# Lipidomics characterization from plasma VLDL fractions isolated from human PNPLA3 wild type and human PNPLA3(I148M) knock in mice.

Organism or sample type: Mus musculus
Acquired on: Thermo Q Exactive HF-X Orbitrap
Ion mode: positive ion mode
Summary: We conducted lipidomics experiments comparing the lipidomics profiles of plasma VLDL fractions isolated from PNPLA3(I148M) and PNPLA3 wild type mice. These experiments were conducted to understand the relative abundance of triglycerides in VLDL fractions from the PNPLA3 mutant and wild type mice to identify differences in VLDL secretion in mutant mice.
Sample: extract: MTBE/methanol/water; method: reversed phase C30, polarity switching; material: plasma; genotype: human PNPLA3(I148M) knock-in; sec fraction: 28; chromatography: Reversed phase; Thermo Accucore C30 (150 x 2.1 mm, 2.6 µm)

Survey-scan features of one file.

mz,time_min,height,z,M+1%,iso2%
696.6509,15.06,2.1e5,-,-,-
768.5895,15.14,3.4e5,-,-,-
790.6137,15.15,8.4e5,1,57,15
754.5756,15.15,2.0e5,-,-,-
660.5582,15.17,2.4e5,-,-,-
804.5919,15.20,3.7e5,1,47,-
764.6170,15.20,1.8e5,-,-,-
749.6174,15.21,2.2e5,-,-,-
638.5518,15.23,2.9e5,-,-,-
771.6396,15.23,2.2e5,-,-,-
213.0870,15.23,2.2e5,-,-,-
846.5996,15.24,1.9e5,-,-,-
660.5326,15.24,1.8e5,-,-,-
360.1805,15.26,2.3e5,-,-,-
261.1098,15.27,1.1e6,-,-,-
770.5705,15.27,7.0e5,1,47,-
702.5418,15.27,6.0e5,1,36,-
255.1063,15.29,2.4e5,-,-,-
257.1724,15.30,1.9e5,-,-,-
728.5601,15.30,1.8e5,-,-,-
800.5573,15.33,6.8e5,1,49,-
268.1762,15.35,1.9e5,-,-,-
329.1935,15.38,1.9e5,-,-,-
774.5416,15.44,3.6e5,1,45,-
770.6069,15.45,5.7e5,1,45,-
822.5987,15.45,3.2e5,1,51,-
730.6628,15.50,1.9e5,-,-,-
226.0994,15.50,1.8e5,-,-,-
550.5396,15.51,1.8e5,-,-,-
636.5575,15.56,4.7e5,1,47,-
704.5605,15.56,2.1e5,-,-,-
1012.9108,15.56,1.9e5,-,-,-
848.6558,15.57,2.7e5,1,62,-
767.6156,15.59,3.0e5,-,-,-
564.5362,15.59,1.9e5,-,-,-
365.1361,15.60,5.2e5,-,-,-
807.6367,15.60,3.5e5,1,49,-
1011.9077,15.60,2.8e5,-,-,-
781.5950,15.60,2.3e5,-,-,-
636.5331,15.65,9.2e5,1,45,-
310.3105,15.65,2.6e5,-,-,-
631.5783,15.65,1.8e5,-,-,-
614.5515,15.66,1.0e6,1,52,-
766.6126,15.66,4.9e5,-,-,-
1033.8908,15.66,3.6e5,1,61,-
856.6445,15.68,3.8e5,1,63,-
658.5971,15.68,3.1e5,1,55,-
765.6123,15.70,2.8e5,-,-,-
527.4354,15.74,3.2e5,-,-,-
804.6285,15.74,3.1e5,-,-,-
395.3518,15.74,2.5e5,-,-,-
776.5567,15.75,4.1e5,1,55,-
875.7565,15.75,2.9e5,-,-,-
235.1303,15.75,2.1e5,-,-,-
1043.9363,15.75,1.9e5,-,-,-
658.6255,15.77,5.5e5,1,52,-
751.6338,15.77,2.3e5,1,64,-
729.6624,15.78,8.8e5,1,57,27
663.5809,15.78,7.3e5,1,52,-
1028.9179,15.78,3.8e5,-,-,-
789.5342,15.78,3.5e5,-,-,-
761.6862,15.78,2.6e5,1,70,-
665.5975,15.78,1.8e5,-,-,-
641.5987,15.80,5.0e5,1,54,-
805.6310,15.80,1.8e5,-,-,-
780.5919,15.81,9.6e5,1,52,-
1071.9394,15.81,5.1e5,-,-,-
745.6942,15.81,2.2e5,-,-,-
432.2809,15.81,1.9e5,-,-,-
256.0870,15.81,1.8e5,-,-,-
876.7600,15.81,1.8e5,-,-,-
621.6303,15.83,2.5e5,-,-,-
672.5265,15.83,2.3e5,-,-,-
791.6914,15.83,2.0e5,-,-,-
878.5870,15.83,2.0e5,-,-,-
224.9398,15.83,1.9e5,-,-,-
425.3118,15.83,1.7e5,-,-,-
833.6514,15.84,1.1e6,1,55,-
746.6594,15.84,7.1e5,1,28,-
680.5792,15.84,3.8e5,-,-,-
725.6882,15.84,3.3e5,1,47,-
202.9128,15.84,2.9e5,-,-,-
785.6894,15.84,2.6e5,-,-,-
765.7211,15.84,1.9e5,-,-,-
679.6355,15.84,1.7e5,-,-,-
826.6326,15.86,1.1e6,1,57,19
1027.9143,15.86,4.5e5,-,-,-
202.9187,15.86,2.1e5,-,-,-
659.5144,15.86,2.0e5,-,-,-
430.3645,15.86,2.0e5,-,-,-
865.6521,15.87,3.2e5,-,-,-
1068.9432,15.87,1.8e5,-,-,-
726.6119,15.89,2.8e5,-,-,-
747.5237,15.89,2.8e5,-,-,-
748.5246,15.89,2.2e5,-,-,-
337.1046,15.90,7.5e5,-,-,-
782.6528,15.90,3.5e5,1,44,-
570.5475,15.90,2.9e5,-,-,-
346.3331,15.92,3.3e5,-,-,-
786.6911,15.92,3.2e5,-,-,-
